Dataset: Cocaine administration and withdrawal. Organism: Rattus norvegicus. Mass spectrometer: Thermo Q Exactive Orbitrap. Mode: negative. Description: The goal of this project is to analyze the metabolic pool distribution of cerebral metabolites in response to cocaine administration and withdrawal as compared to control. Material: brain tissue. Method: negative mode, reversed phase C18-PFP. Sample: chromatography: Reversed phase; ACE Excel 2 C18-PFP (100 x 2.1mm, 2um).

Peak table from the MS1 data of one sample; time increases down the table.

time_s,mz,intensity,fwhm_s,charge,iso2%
357,570.0,3.6e4,2,1,-
357,560.6,3.2e4,18,-,-
357,327.2,2.1e4,2,-,-
357,928.7,1.6e4,4,-,-
357,948.3,1.5e4,4,-,-
357,744.5,1.4e4,3,-,-
357,686.8,1.2e4,8,-,-
357,537.9,9.7e3,5,-,-
357,705.7,9.4e3,6,-,-
357,918.5,9.2e3,1,-,-
357,678.3,8.6e3,8,-,-
357,696.5,6.3e3,2,-,-
357,807.4,5.7e3,3,-,-
358,352.8,2.8e4,2,-,-
358,976.2,1.9e4,6,1,-
358,85.0,1.3e4,11,-,-
358,619.2,9.1e3,4,1,-
358,673.1,8.7e3,6,-,-
358,723.9,8.3e3,5,-,-
358,971.4,7.7e3,4,-,-
358,540.6,7.0e3,10,-,-
358,513.2,6.1e3,4,-,-
358,841.7,6.0e3,4,-,-
358,943.4,3.0e4,5,-,-
358,541.8,2.0e4,2,1,-
358,518.5,1.8e4,10,-,-
358,991.9,1.6e4,4,-,-
358,647.6,1.2e4,15,-,-
358,764.6,1.2e4,11,1,-
358,357.3,1.1e4,2,-,-
358,955.3,1.1e4,6,-,-
358,637.7,1.0e4,9,-,-
358,987.1,8.2e3,4,-,-
358,542.4,8.2e3,2,-,-
358,604.6,8.0e3,4,-,-
358,744.9,7.8e3,8,-,-
358,993.3,7.4e3,6,-,-
358,404.4,1.8e4,8,-,-
358,707.4,1.3e4,5,-,-
358,395.4,1.0e4,4,-,-
358,983.0,8.0e3,6,-,-
358,981.4,6.6e3,4,-,-
358,449.5,6.5e3,4,-,-
358,583.4,5.8e3,3,-,-
359,948.8,3.0e4,8,-,-
359,891.1,3.0e4,3,-,-
359,939.4,1.7e4,5,-,-
359,946.5,1.6e4,6,-,-
359,475.5,1.5e4,9,-,-
359,655.5,1.3e4,6,-,-
359,460.5,1.2e4,4,1,-
359,725.1,9.2e3,4,-,-
359,578.5,8.6e3,13,-,-
359,988.8,8.0e3,2,-,-
359,654.7,7.7e3,2,-,-
359,822.7,7.5e3,4,-,-
359,714.6,6.3e3,3,-,-
359,299.3,3.7e4,2,1,-
359,949.8,3.4e4,8,-,-
359,851.7,1.7e4,2,-,-
359,742.2,1.5e4,3,-,-
359,970.2,1.3e4,14,-,-
359,952.6,1.1e4,6,-,-
359,374.8,1.1e4,7,-,-
359,801.7,6.1e3,5,-,-
360,950.1,3.8e4,7,-,-
360,355.3,3.8e4,2,-,-
360,356.3,1.7e4,2,-,-
360,405.4,1.7e4,2,-,-
360,336.4,1.2e4,4,-,-
360,407.6,1.2e4,3,-,-
360,975.1,1.2e4,3,-,-
360,651.5,1.0e4,3,-,-
360,365.5,8.5e3,4,-,-
360,441.3,7.5e3,3,-,-
360,474.8,7.5e3,10,-,-
360,273.3,7.3e3,2,-,-
360,600.5,7.1e3,2,-,-
360,219.2,6.5e3,12,-,-
360,211.1,5.7e3,3,-,-
360,992.4,1.5e4,1,-,-
360,692.0,1.2e4,3,-,-
360,663.8,1.1e4,2,-,-
360,777.0,1.1e4,2,-,-
360,730.8,1.0e4,2,-,-
360,563.6,8.8e3,5,-,-
360,641.4,7.7e3,8,-,-
360,857.7,7.5e3,2,-,-
360,690.8,7.4e3,4,-,-
360,775.7,7.2e3,6,-,-
360,605.2,7.1e3,2,-,-
360,803.8,5.8e3,3,-,-
360,456.4,5.8e3,4,-,-
360,632.8,2.3e4,3,-,-
360,744.0,1.1e4,4,-,-
360,687.6,9.7e3,3,-,-
360,806.5,8.8e3,2,-,-
360,381.4,8.6e3,9,-,-
360,603.8,7.8e3,3,-,-
360,437.4,7.3e3,4,-,-
